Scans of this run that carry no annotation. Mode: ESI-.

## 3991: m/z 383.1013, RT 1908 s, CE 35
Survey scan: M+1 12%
113.0252 / 1.2; 120.9041 / 100.0; 179.0058 / 2.7
184.0597 / 1.2; 203.1858 / 7.5; 221.0575 / 59.7
262.9006 / 4.2; 286.9550 / 1.3; 293.2837 / 1.3
295.9164 / 1.0; 314.1504 / 1.2; 323.1216 / 4.1
335.3983 / 2.3; 337.2311 / 21.2; 339.2418 / 2.0
340.3019 / 2.4; 340.9875 / 2.5; 347.2332 / 5.5
357.3327 / 1.7; 363.3829 / 1.6; 364.2405 / 1.8
365.0593 / 12.7; 365.7580 / 1.9; 367.3544 / 1.3

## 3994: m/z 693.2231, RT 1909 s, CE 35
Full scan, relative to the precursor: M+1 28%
221.1545 / 32.7; 227.2238 / 22.8; 245.2203 / 30.6
305.3205 / 24.8; 315.3023 / 25.3; 317.1668 / 40.3
323.0273 / 92.9; 343.9930 / 16.7; 351.0933 / 22.8
369.1682 / 39.6; 393.3599 / 100.0; 411.0630 / 29.7
459.4968 / 22.6; 468.3284 / 49.0; 483.3720 / 49.2
485.0729 / 30.1; 487.5308 / 33.2; 525.1373 / 34.8
536.3030 / 19.3; 555.1557 / 23.4; 558.9711 / 38.7
589.2869 / 24.8; 605.6896 / 27.4; 639.4117 / 16.7
648.1797 / 18.8; 649.2892 / 59.6; 671.1440 / 56.6
675.2471 / 83.6

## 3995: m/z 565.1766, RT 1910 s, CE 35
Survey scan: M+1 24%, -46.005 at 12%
322.9661 / 1.2; 357.2917 / 100.0; 469.2336 / 4.1
519.2601 / 1.2; 521.1500 / 9.2; 547.2042 / 1.3

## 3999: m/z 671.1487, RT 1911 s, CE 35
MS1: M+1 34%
283.0377 / 15.7; 585.3421 / 3.1; 627.2258 / 100.0
653.3179 / 4.1

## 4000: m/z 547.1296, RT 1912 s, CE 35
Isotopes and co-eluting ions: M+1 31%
208.0242 / 1.5; 318.2282 / 1.3; 367.3243 / 1.5
385.1826 / 8.8; 403.1680 / 1.5; 431.1458 / 6.2
484.8771 / 2.5; 503.2056 / 100.0; 503.8535 / 1.6
511.2503 / 1.2; 517.2538 / 1.8; 527.4449 / 1.2
529.1270 / 1.9

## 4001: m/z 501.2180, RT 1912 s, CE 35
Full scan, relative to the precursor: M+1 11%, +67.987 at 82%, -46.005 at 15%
176.9779 / 2.0; 288.2915 / 1.2; 306.1723 / 2.1
307.1799 / 7.9; 355.8216 / 1.2; 363.1226 / 1.1
372.0999 / 1.0; 455.3872 / 100.0; 457.4178 / 1.9
483.2939 / 4.3; 491.8771 / 1.0; 492.8040 / 1.5

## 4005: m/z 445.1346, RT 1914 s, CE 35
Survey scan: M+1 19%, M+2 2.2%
161.0549 / 8.8; 268.9300 / 4.3; 401.2586 / 100.0

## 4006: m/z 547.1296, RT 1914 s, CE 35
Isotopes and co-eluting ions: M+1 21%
385.1963 / 2.5; 431.1298 / 1.1; 503.2088 / 100.0
529.3647 / 1.6

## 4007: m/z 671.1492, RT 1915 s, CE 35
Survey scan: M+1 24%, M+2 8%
283.1205 / 17.4; 585.3539 / 2.4; 609.2344 / 1.3
627.3492 / 100.0; 653.3189 / 3.9

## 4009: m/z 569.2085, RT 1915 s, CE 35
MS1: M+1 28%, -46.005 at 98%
200.0884 / 7.1; 227.2420 / 6.9; 241.2166 / 10.4
322.2612 / 12.1; 337.2709 / 9.8; 347.2533 / 8.5
369.0722 / 27.9; 375.2325 / 19.0; 386.8168 / 8.2
403.1126 / 4.9; 407.2957 / 84.7; 426.8478 / 5.2
440.3478 / 4.6; 471.9348 / 7.3; 472.8433 / 6.6
479.3979 / 17.2; 482.0906 / 4.9; 483.2181 / 27.5
489.2735 / 5.5; 494.7278 / 5.5; 497.4509 / 8.6
523.2736 / 46.5; 524.0519 / 10.4; 525.2369 / 100.0
533.2792 / 5.0; 547.2877 / 4.8; 551.4393 / 26.4
552.1495 / 17.4

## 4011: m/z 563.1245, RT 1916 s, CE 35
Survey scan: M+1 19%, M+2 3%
387.1920 / 1.2; 519.2062 / 100.0

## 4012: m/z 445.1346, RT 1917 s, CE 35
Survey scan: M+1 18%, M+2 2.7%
160.9204 / 5.6; 268.9889 / 3.1; 289.2585 / 1.4
293.2503 / 1.1; 401.2071 / 100.0

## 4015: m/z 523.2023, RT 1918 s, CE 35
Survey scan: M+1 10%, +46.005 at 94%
156.8858 / 6.8; 163.1715 / 1.8; 179.1916 / 1.8
219.1620 / 3.9; 249.1161 / 2.5; 271.0991 / 3.2
279.1732 / 10.7; 321.0960 / 1.9; 343.2642 / 8.4
355.3822 / 4.1; 359.0491 / 100.0; 359.9993 / 4.1
361.3034 / 17.2; 385.0493 / 5.2; 387.2952 / 5.8
394.1440 / 2.5; 407.9411 / 13.5; 426.2048 / 13.1
426.8085 / 4.1; 443.1998 / 30.6; 461.0450 / 7.1
463.1212 / 9.1; 464.8956 / 9.1; 477.2877 / 67.3
479.3578 / 5.2; 491.4965 / 2.1; 503.0567 / 2.3
505.4326 / 52.4

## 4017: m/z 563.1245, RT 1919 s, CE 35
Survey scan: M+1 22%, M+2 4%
519.2084 / 100.0

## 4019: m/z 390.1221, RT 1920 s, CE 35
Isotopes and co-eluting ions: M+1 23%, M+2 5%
112.8835 / 4.6; 136.0549 / 2.2; 141.1309 / 1.6
142.9564 / 8.3; 159.0262 / 8.4; 160.9849 / 100.0
168.2171 / 2.7; 172.1065 / 3.4; 179.1589 / 3.5
208.2045 / 2.0; 227.9624 / 2.1; 240.9919 / 5.2
254.2287 / 5.1; 259.0744 / 3.1; 268.1318 / 1.7
273.1360 / 2.2; 284.9290 / 2.3; 300.0309 / 1.7
300.9214 / 1.6; 303.0571 / 43.9; 304.1222 / 3.9
306.2681 / 26.0; 314.1412 / 3.2; 330.4061 / 1.6
344.1308 / 8.9; 346.2825 / 30.3; 359.4148 / 2.7
372.1057 / 10.1

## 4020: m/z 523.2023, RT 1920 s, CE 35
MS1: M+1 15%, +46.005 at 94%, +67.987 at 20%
157.1925 / 1.8; 184.8887 / 1.5; 193.0815 / 13.2
219.1015 / 1.7; 249.1743 / 2.6; 269.1505 / 1.4
325.2060 / 1.5; 335.1645 / 3.7; 337.0495 / 1.8
343.2473 / 6.9; 347.1931 / 5.1; 359.0012 / 100.0
359.9747 / 5.1; 361.2971 / 4.8; 403.9620 / 1.5
431.7990 / 1.6; 435.1689 / 1.8; 443.1808 / 23.3
461.3953 / 1.4; 463.0823 / 6.0; 470.4450 / 2.6
475.5470 / 6.0; 477.3469 / 63.1; 479.1219 / 1.5
487.5342 / 2.6; 489.3677 / 7.8; 503.4108 / 1.9
505.2823 / 23.3

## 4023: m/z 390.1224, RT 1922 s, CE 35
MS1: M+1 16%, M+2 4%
112.9947 / 9.6; 128.9557 / 2.8; 142.8675 / 8.8
158.9447 / 23.4; 160.9876 / 100.0; 173.0209 / 2.3
180.0635 / 1.3; 181.0261 / 2.4; 182.9499 / 2.6
193.0635 / 1.5; 228.1946 / 1.2; 236.9788 / 1.6
241.0830 / 4.9; 285.3273 / 2.0; 286.0116 / 4.4
303.0822 / 57.1; 304.1294 / 2.8; 306.1885 / 10.0
317.3373 / 1.5; 327.3927 / 1.2; 329.2192 / 5.0
343.7410 / 7.7; 346.0459 / 54.1; 352.1496 / 1.1
354.1997 / 1.0; 371.1946 / 3.0; 372.2237 / 7.7
373.1797 / 1.2

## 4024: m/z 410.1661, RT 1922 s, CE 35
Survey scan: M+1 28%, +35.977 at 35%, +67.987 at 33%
152.9581 / 13.7; 164.9922 / 22.5; 166.0348 / 40.6
185.2018 / 4.5; 194.8935 / 8.3; 213.9021 / 7.6
230.2866 / 2.5; 241.0707 / 16.8; 242.0618 / 18.1
243.1499 / 9.3; 254.0649 / 2.9; 271.0767 / 3.7
273.2206 / 13.0; 290.1022 / 5.7; 306.7140 / 28.6
312.2031 / 6.3; 345.2839 / 4.5; 346.0014 / 7.9
350.2289 / 11.8; 355.4405 / 9.1; 362.2419 / 100.0
363.2437 / 5.1; 364.2485 / 18.9; 366.4503 / 41.1
367.2895 / 5.6; 376.3714 / 7.3; 391.2964 / 8.3
392.3038 / 19.9

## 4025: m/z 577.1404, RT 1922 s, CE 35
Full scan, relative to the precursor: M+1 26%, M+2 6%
172.9244 / 3.3; 305.0302 / 2.7; 307.0681 / 5.4
322.0897 / 6.5; 345.3754 / 2.7; 369.1971 / 100.0
373.2407 / 5.0; 375.1037 / 4.8; 379.0394 / 3.9
383.2214 / 6.5; 387.0554 / 2.8; 392.1405 / 2.8
394.3569 / 3.1; 415.2726 / 12.0; 429.2853 / 3.0
431.0552 / 4.4; 445.3352 / 8.8; 457.0621 / 2.7
461.2957 / 13.8; 462.5418 / 2.6; 479.5054 / 3.0
491.2836 / 16.7; 493.1311 / 15.0; 503.0894 / 5.3
531.0529 / 21.8; 533.4344 / 46.7; 538.4992 / 3.7
559.3181 / 41.4

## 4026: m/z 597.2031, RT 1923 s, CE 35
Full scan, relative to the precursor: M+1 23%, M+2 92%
433.3565 / 1.4; 449.0773 / 1.1; 450.2662 / 1.2
473.1224 / 1.3; 533.2518 / 1.5; 537.2153 / 1.2
551.3829 / 4.7; 553.2557 / 100.0; 561.6564 / 1.1
579.1808 / 4.1

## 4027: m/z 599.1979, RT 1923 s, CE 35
236.9837 / 4.3; 325.1384 / 5.0; 360.3303 / 6.8
361.1526 / 11.9; 373.3920 / 5.5; 391.0707 / 100.0
404.9782 / 10.4; 415.3084 / 3.1; 423.4370 / 3.9
437.6761 / 2.5; 456.2130 / 5.0; 470.2688 / 4.6
484.0140 / 3.6; 505.2098 / 3.0; 511.1783 / 3.8
519.3490 / 2.6; 539.6437 / 9.2; 544.1942 / 5.7
552.8873 / 42.3; 554.3362 / 32.3; 555.3325 / 49.3
568.9016 / 12.5; 573.4117 / 3.4; 579.2758 / 3.5
580.5767 / 13.3; 581.3932 / 5.9; 582.8593 / 8.4
590.3792 / 8.3

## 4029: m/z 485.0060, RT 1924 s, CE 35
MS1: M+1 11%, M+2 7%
241.0844 / 1.4; 320.9675 / 3.1; 405.1417 / 100.0
440.2214 / 2.2

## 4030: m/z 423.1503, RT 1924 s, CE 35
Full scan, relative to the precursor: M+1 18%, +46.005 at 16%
142.8376 / 4.2; 145.1517 / 2.3; 148.8928 / 2.5
156.8966 / 12.4; 173.0296 / 11.9; 174.9472 / 18.9
178.8592 / 4.0; 191.0206 / 6.8; 192.8514 / 1.5
198.8065 / 1.7; 215.0702 / 4.0; 241.0953 / 18.7
243.0309 / 2.0; 261.0428 / 2.6; 305.2426 / 13.3
306.1757 / 1.5; 317.3016 / 7.0; 325.1314 / 3.5
333.1387 / 1.8; 335.1503 / 3.0; 337.0314 / 6.4
343.2925 / 4.4; 361.1555 / 7.7; 362.8724 / 16.0
377.1039 / 13.5; 380.0267 / 2.4; 387.1311 / 2.6
405.2423 / 100.0

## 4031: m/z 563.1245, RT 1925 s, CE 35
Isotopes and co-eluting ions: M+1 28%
288.1341 / 1.4; 322.1615 / 2.8; 364.2512 / 1.6
387.1325 / 4.6; 388.4083 / 4.9; 432.9776 / 1.3
474.3353 / 1.2; 476.2615 / 1.2; 493.3353 / 1.8
504.3237 / 1.0; 516.8954 / 3.3; 518.1841 / 5.0
519.2209 / 5.0; 520.3526 / 100.0; 528.4183 / 1.5
533.3156 / 5.1; 534.0874 / 1.1; 541.7316 / 2.4
543.3969 / 1.3; 546.1220 / 4.0

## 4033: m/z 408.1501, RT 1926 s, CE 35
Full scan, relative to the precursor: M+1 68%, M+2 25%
152.9887 / 3.1; 155.1550 / 1.7; 160.9703 / 1.8
164.9455 / 18.5; 229.2396 / 4.8; 241.0421 / 8.5
242.1056 / 10.2; 248.0272 / 2.3; 257.9771 / 2.0
290.0770 / 1.5; 306.2310 / 7.5; 306.8321 / 3.3
315.8547 / 2.1; 318.2008 / 2.1; 319.2234 / 1.7
322.0514 / 1.3; 327.2705 / 2.5; 338.2745 / 4.0
350.1315 / 8.5; 351.0652 / 3.6; 361.2442 / 15.6
362.1710 / 100.0; 363.6816 / 9.5; 382.0000 / 2.5
387.7346 / 9.7; 392.1564 / 9.7; 393.1823 / 1.8
394.2792 / 7.6

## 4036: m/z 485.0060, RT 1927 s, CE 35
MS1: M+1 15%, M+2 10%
241.0995 / 1.3; 321.0852 / 2.6; 405.1247 / 100.0
440.1396 / 2.8

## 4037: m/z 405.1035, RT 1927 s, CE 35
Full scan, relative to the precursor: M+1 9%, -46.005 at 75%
163.1032 / 4.3; 167.0641 / 1.2; 241.0722 / 100.0
259.0056 / 1.6; 325.2572 / 1.7; 345.2460 / 3.4
358.9799 / 3.9; 361.1184 / 3.3; 387.2320 / 1.6

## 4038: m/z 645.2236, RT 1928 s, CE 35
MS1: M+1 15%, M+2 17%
201.2052 / 8.1; 231.2318 / 16.2; 261.0825 / 49.8
307.3009 / 19.8; 321.0634 / 100.0; 323.0389 / 10.8
343.3214 / 7.1; 408.0050 / 7.5; 419.3953 / 24.0
431.0571 / 7.8; 434.7882 / 5.5; 465.1545 / 12.7
469.2720 / 9.6; 479.1570 / 7.0; 483.2194 / 23.3
485.2888 / 11.7; 493.8821 / 6.6; 499.5334 / 5.6
503.3410 / 60.2; 516.3350 / 5.2; 557.0727 / 6.2
563.4708 / 8.9; 570.8060 / 8.0; 599.4309 / 6.0
601.1462 / 17.7; 626.9263 / 29.2; 627.5936 / 66.0
635.7413 / 8.7

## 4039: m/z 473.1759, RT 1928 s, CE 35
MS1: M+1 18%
253.1040 / 1.1; 265.1890 / 2.5; 272.0461 / 2.0
300.2175 / 46.2; 301.2512 / 13.1; 311.0920 / 1.2
337.2617 / 1.1; 343.0835 / 31.3; 344.1813 / 11.4
357.1983 / 1.1; 385.3125 / 8.1; 386.2808 / 4.8
404.2312 / 100.0; 405.3418 / 45.3; 411.2636 / 5.9
412.2285 / 5.0; 427.0289 / 32.2; 427.9703 / 2.1
429.3847 / 21.4; 430.3846 / 6.8; 437.1592 / 1.7
454.1947 / 23.5; 455.3425 / 8.1

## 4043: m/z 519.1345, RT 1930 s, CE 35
193.0895 / 3.6; 209.0174 / 1.8; 232.0691 / 4.2
311.1819 / 2.2; 322.1246 / 4.0; 354.9479 / 8.9
367.0442 / 2.3; 379.2307 / 2.0; 382.1692 / 2.5
390.0156 / 1.7; 415.0480 / 5.4; 418.0426 / 1.7
429.2198 / 4.6; 433.1221 / 2.7; 439.0086 / 4.4
447.3804 / 100.0; 457.3819 / 7.4; 459.2297 / 1.6
465.4089 / 2.0; 473.1046 / 2.1; 474.0999 / 6.2
475.0787 / 4.9; 477.2651 / 2.8; 483.3279 / 2.2
484.1449 / 4.4; 485.4107 / 2.8; 489.3327 / 2.2
501.3016 / 6.3

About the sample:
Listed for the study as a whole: Petroselinum crispum, blank sample
Instrument: LTQ-FT (Thermo Fisher Scientific)
Sample: tissue: root; organism: Petroselinum crispum; treatment: cultivation shelf grown
Project: LC-MS analysis of parsley
